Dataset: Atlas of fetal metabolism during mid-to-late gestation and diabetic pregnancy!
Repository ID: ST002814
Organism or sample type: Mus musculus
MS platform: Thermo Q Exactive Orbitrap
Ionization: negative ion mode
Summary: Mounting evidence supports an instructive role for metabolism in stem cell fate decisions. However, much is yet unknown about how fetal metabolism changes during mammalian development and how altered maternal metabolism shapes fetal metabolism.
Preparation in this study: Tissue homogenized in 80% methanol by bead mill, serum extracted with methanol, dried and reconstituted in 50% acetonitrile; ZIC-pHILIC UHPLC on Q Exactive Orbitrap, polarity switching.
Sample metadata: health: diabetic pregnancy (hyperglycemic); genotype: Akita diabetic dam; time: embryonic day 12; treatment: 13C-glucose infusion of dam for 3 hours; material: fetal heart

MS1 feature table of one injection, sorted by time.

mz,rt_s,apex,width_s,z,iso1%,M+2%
311.0763,116,5.3e5,11,-,-,-
164.9767,116,5.0e5,11,-,-,-
186.1487,116,4.9e5,11,-,-,-
169.0857,116,4.8e5,25,-,-,-
271.1910,116,4.6e5,11,-,-,-
187.1327,116,4.4e5,14,-,-,-
201.1121,116,3.9e5,20,-,-,-
181.9904,116,3.6e5,8,-,-,-
183.1014,116,3.4e5,23,-,-,-
193.0495,116,3.3e5,11,-,-,-
175.0963,116,3.1e5,11,-,-,-
273.1338,116,3.1e5,19,-,-,-
181.0858,116,2.8e5,8,-,-,-
291.1593,116,2.8e5,23,-,-,-
145.1220,116,2.6e5,8,-,-,-
243.1228,116,2.6e5,17,-,-,-
154.0859,116,2.6e5,8,-,-,-
197.0808,116,2.4e5,20,-,-,-
199.1440,119,6.9e7,9,1,10,-
115.0750,119,6.1e7,11,-,-,-
135.0437,119,3.5e7,11,1,8,-
190.1437,119,1.8e7,11,1,9,-
254.1156,119,6.5e6,11,-,-,-
129.0543,119,5.4e6,11,-,-,-
181.1334,119,4.6e6,17,-,-,-
112.9842,119,3.6e6,9,-,-,-
157.0856,119,2.0e6,11,-,-,-
113.0593,119,1.7e6,11,-,-,-
261.1338,119,1.4e6,11,-,-,-
202.1073,119,1.3e6,9,-,-,-
257.1750,119,1.2e6,11,-,-,-
200.1281,119,1.0e6,11,-,-,-
243.1593,119,1.0e6,11,-,-,-
185.0807,119,9.0e5,11,-,-,-
173.1170,119,8.9e5,20,-,-,-
242.1391,119,8.0e5,11,-,-,-
159.1012,119,7.7e5,20,-,-,-
283.1181,119,7.4e5,14,-,-,-
187.0963,119,6.9e5,25,-,-,-
217.1071,119,6.7e5,14,-,-,-
139.0750,119,6.6e5,11,-,-,-
143.0699,119,6.6e5,20,-,-,-
149.0593,119,6.5e5,11,-,-,-
189.1120,119,6.2e5,17,-,-,-
241.1438,119,6.0e5,31,-,-,-
184.0966,119,5.8e5,9,-,-,-
146.0233,119,5.8e5,9,-,-,-
231.1229,119,5.0e5,9,-,-,-
173.0806,119,4.7e5,11,-,-,-
229.1436,119,4.7e5,14,-,-,-
278.1063,119,4.6e5,9,-,-,-
275.1489,119,4.1e5,11,-,-,-
205.1071,119,4.0e5,11,-,-,-
214.1438,119,3.9e5,11,-,-,-
215.1277,119,3.8e5,11,-,-,-
179.0337,119,3.6e5,17,-,-,-
165.0544,119,3.5e5,11,-,-,-
259.1178,119,3.3e5,14,-,-,-
171.0649,119,3.1e5,20,-,-,-
172.0966,119,2.9e5,9,-,-,-
219.1229,119,2.9e5,15,-,-,-
245.1386,119,2.8e5,17,-,-,-
213.0759,119,2.7e5,11,-,-,-
215.0914,119,2.6e5,11,-,-,-
195.0651,119,2.3e5,32,-,-,-
101.0593,121,3.3e6,36,1,5,-
186.1122,124,5.3e5,61,-,-,-
103.0386,124,2.6e5,24,-,-,-
151.0385,127,7.5e5,38,-,-,-
115.0385,127,3.6e5,87,-,-,-
193.0164,127,2.8e5,18,-,-,-
148.9994,130,7.8e6,24,1,3,-
179.0102,130,1.0e6,24,-,-,-
665.2993,130,6.3e5,18,1,32,-
120.9909,130,3.6e5,37,-,-,-
214.9870,130,3.0e5,18,-,-,-
206.0212,130,2.7e5,21,-,-,-
242.0063,130,2.3e5,12,-,-,-
91.0206,133,4.6e5,24,-,-,-
121.0128,136,5.6e6,12,-,-,-
121.0279,139,6.0e8,31,1,0,-
122.0313,139,4.6e7,31,1,3,-
77.0380,139,1.7e6,15,1,6,-
93.0331,139,2.4e5,43,-,-,-
121.0135,143,5.2e6,31,1,9,-
121.0231,143,3.5e6,19,1,8,-
121.0187,143,1.5e6,16,1,7,-
118.0393,143,2.7e5,22,-,-,-
121.0348,146,1.5e6,34,1,8,82
121.0475,146,1.3e6,16,1,17,-
117.0542,146,6.9e5,53,-,-,-
121.1347,146,3.2e5,16,-,-,-
121.0416,149,3.8e6,16,1,7,-
121.0629,149,2.0e6,19,-,-,-
121.0192,149,1.4e6,43,1,8,-
154.9971,149,7.9e5,16,-,-,-
242.9818,149,2.9e5,44,-,-,-
121.0238,152,3.4e6,31,1,8,-
121.0642,152,1.8e6,13,-,-,-
120.9934,152,1.3e6,12,1,10,-
120.9924,155,1.6e6,31,1,8,-
130.9296,155,6.3e5,51,-,-,-
194.0116,155,2.7e5,35,-,-,-
132.9278,158,2.9e5,48,-,-,-
121.0307,161,8.8e6,16,1,10,-
121.0323,161,8.4e6,38,1,10,-
121.0332,161,3.3e6,19,-,-,-
121.0385,161,1.4e6,41,-,-,-
114.9349,161,4.7e5,48,-,-,-
121.0245,165,7.4e6,22,1,3,-
121.0142,165,1.9e6,22,-,-,-
87.0436,165,1.3e6,28,-,-,-
123.9006,165,2.5e5,73,-,-,-
166.0530,168,3.9e6,241,-,-,-
137.0341,168,5.6e5,38,-,-,-
85.0280,168,4.6e5,45,-,-,-
217.0027,174,1.0e6,48,1,7,31
133.9903,177,5.9e5,29,-,-,-
138.0181,177,3.2e5,38,1,9,-
111.0185,196,8.2e5,32,1,6,-
121.0432,199,2.5e5,13,-,-,-
87.0073,203,6.1e5,39,1,10,-
240.0844,203,2.3e5,55,-,-,-
218.1024,206,6.8e6,58,1,9,1
73.0280,209,6.0e5,42,1,4,-
437.2127,209,4.2e5,52,1,23,4
153.0179,209,2.4e5,26,1,9,-
166.0166,212,8.6e5,13,-,-,-
142.0495,212,3.2e5,51,1,12,-
134.0457,219,1.7e6,45,1,5,-
130.0495,219,3.7e5,48,1,7,-
103.0386,222,6.6e6,42,1,5,1
89.0228,225,1.8e6,13,-,-,-
167.0336,229,6.4e5,35,1,8,-
181.0493,229,6.3e5,35,1,10,-
298.1052,229,3.1e5,58,-,-,-
196.0273,232,4.6e5,38,1,9,5
89.0138,235,4.6e5,9,-,-,-
183.0414,235,4.1e5,45,1,6,-
178.0166,238,4.2e6,38,1,5,4
164.0703,238,2.6e6,22,1,7,-
160.0601,238,5.1e5,45,-,-,-
89.0004,238,3.1e5,13,1,12,8
92.0330,241,1.7e7,16,1,0,1
90.0263,241,8.0e6,16,1,0,2
187.0406,241,5.2e5,16,1,22,15
89.0196,241,4.1e5,16,-,-,-
89.0229,244,7.3e7,28,1,0,7
89.0327,248,6.0e5,29,1,6,67
89.0206,248,4.5e5,35,-,-,-
89.0201,248,3.9e5,35,1,7,6
89.0342,248,2.7e5,32,1,13,13
135.0648,251,4.1e6,28,1,5,1
360.0704,251,9.2e5,44,1,13,3
89.0136,251,7.9e5,29,1,11,3
89.0312,251,4.1e5,25,1,9,99
89.0111,251,2.5e5,26,-,-,-
92.0330,254,1.5e7,25,-,-,-
91.0385,254,4.2e5,32,-,-,-
89.0004,254,3.6e5,29,-,-,-
89.0449,254,2.6e5,22,1,10,8
90.0263,257,7.4e6,25,-,-,-
94.9792,260,1.4e6,35,-,-,-
89.0263,260,2.8e5,41,-,-,-
152.0009,263,2.5e6,19,1,4,4
89.0229,267,4.4e7,13,-,-,-
130.0859,267,4.4e6,41,1,6,-
128.0338,267,1.6e6,38,1,7,-
306.0571,270,3.5e5,19,1,13,-
119.0335,270,3.4e5,47,1,5,7
217.0819,273,5.5e5,29,1,16,12
146.9646,276,2.1e6,22,-,-,-
273.0755,276,3.9e5,25,-,-,-
155.0084,286,6.3e5,32,1,13,3
144.0288,289,4.5e5,25,1,9,4
202.1073,289,3.3e5,41,1,11,5
146.0445,292,2.5e6,16,1,5,50
178.0708,292,5.0e5,31,1,7,-
139.0134,292,2.5e5,25,-,-,-
267.0728,295,2.6e5,31,1,11,-
203.0814,302,1.3e6,28,1,12,-
124.9899,304,3.1e5,22,-,-,-
199.0706,304,2.6e5,31,-,-,-
399.0813,311,2.7e7,27,1,11,3
199.0460,311,4.5e5,27,-,-,-
199.0050,311,4.3e5,34,1,6,-
199.0364,314,6.7e7,31,1,5,1
621.1077,314,7.8e5,25,1,16,5
122.9742,314,2.7e5,59,-,-,-
421.0634,317,7.0e5,37,1,12,4
610.1684,317,2.6e5,28,1,20,6
391.0636,320,3.8e6,22,1,12,3
191.0185,323,9.2e6,34,1,7,1
129.0178,323,3.5e6,38,1,5,1
383.0456,323,1.2e6,22,1,14,3
410.1242,323,5.2e5,40,-,-,-
171.0649,329,5.3e5,34,1,8,-
221.0185,329,4.9e5,44,-,-,-
163.0598,329,3.2e5,34,1,7,-
116.0703,332,3.2e6,25,1,5,-
